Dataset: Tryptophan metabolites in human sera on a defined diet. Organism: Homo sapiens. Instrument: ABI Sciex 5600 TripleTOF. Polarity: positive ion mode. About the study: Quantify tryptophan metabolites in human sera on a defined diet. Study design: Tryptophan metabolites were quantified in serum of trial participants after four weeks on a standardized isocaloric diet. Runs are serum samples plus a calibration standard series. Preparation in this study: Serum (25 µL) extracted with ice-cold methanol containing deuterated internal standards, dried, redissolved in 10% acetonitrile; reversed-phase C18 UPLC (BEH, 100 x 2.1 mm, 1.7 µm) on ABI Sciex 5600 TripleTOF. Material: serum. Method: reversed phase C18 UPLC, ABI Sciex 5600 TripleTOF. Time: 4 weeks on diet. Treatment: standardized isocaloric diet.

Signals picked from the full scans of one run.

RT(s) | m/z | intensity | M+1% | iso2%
474 | 371.359 | 1.7e2 | - | -
474 | 180.124 | 1.6e2 | - | -
474 | 91.512 | 1.5e2 | - | -
474 | 465.499 | 1.3e2 | - | -
474 | 116.984 | 1.2e2 | - | -
474 | 245.104 | 1.2e2 | - | -
474 | 158.095 | 1.1e2 | - | -
474 | 200.095 | 9.5e1 | - | -
474 | 218.044 | 5.6e1 | - | -
476 | 312.255 | 2.5e2 | - | -
481 | 229.166 | 2.7e2 | - | -
481 | 234.115 | 2.2e2 | - | -
481 | 392.331 | 1.2e2 | - | -
481 | 270.307 | 1.1e2 | - | -
481 | 101.949 | 8.6e1 | - | -
481 | 218.951 | 7.3e1 | - | -
481 | 154.982 | 6.7e1 | - | -
481 | 198.134 | 6.0e1 | - | -
483 | 405.292 | 4.3e2 | - | -
483 | 155.121 | 4.0e2 | - | -
483 | 383.309 | 2.0e2 | - | -
483 | 171.164 | 1.8e2 | - | -
483 | 149.073 | 1.7e2 | - | -
483 | 305.191 | 1.0e2 | - | -
483 | 141.103 | 9.6e1 | - | -
483 | 228.220 | 8.3e1 | - | -
483 | 400.337 | 7.1e1 | - | -
483 | 303.919 | 6.3e1 | - | -
483 | 158.171 | 4.8e1 | - | -
485 | 124.098 | 3.1e2 | - | -
485 | 223.155 | 2.8e2 | - | -
485 | 239.115 | 2.8e2 | - | -
485 | 190.952 | 2.6e2 | - | -
485 | 236.964 | 2.4e2 | - | -
485 | 327.116 | 2.4e2 | - | -
485 | 313.178 | 2.2e2 | - | -
485 | 223.119 | 1.8e2 | - | -
485 | 209.140 | 1.6e2 | - | -
485 | 203.076 | 1.4e2 | - | -
485 | 221.176 | 1.3e2 | - | -
